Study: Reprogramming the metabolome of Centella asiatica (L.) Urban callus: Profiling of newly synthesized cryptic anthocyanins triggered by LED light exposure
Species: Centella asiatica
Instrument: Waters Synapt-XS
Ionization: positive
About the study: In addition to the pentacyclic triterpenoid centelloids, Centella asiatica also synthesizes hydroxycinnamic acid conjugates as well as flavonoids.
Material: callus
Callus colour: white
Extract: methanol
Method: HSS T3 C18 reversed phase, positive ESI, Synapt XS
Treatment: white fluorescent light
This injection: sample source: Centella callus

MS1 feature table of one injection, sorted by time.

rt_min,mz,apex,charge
9.58,395.233,2.7e2,1
9.58,464.294,5.3e2,-
9.58,737.310,4.9e2,1
9.58,182.069,2.6e2,-
9.58,395.227,2.4e2,-
9.59,625.162,2.7e2,1
9.59,625.180,3.7e2,-
9.59,222.102,3.2e2,-
9.59,443.210,2.2e2,-
9.60,313.139,2.6e2,-
9.60,354.317,2.4e2,-
9.61,688.306,5.2e2,-
9.61,464.286,3.3e2,-
9.61,287.079,2.4e2,-
9.61,480.291,5.8e2,-
9.61,411.134,3.3e2,-
9.61,365.195,4.8e2,-
9.61,419.249,2.3e2,-
9.62,690.321,7.7e2,-
9.62,721.352,4.3e2,1
9.62,411.144,3.0e2,-
9.62,429.152,2.5e2,-
9.62,721.331,4.1e2,1
9.62,747.248,3.1e2,-
9.63,423.138,6.1e2,-
9.63,721.342,4.3e2,-
9.63,419.223,4.0e2,-
9.64,751.348,4.6e2,1
9.64,937.443,3.5e2,1
9.64,604.210,3.0e2,-
9.64,691.324,2.7e2,-
9.64,187.144,2.3e2,-
9.64,419.205,4.8e2,-
9.64,690.357,3.0e2,-
9.64,936.426,6.0e2,-
9.64,265.134,2.3e2,-
9.64,330.140,2.2e2,-
9.65,686.333,4.0e2,-
9.65,604.189,2.6e2,-
9.65,603.264,2.9e2,-
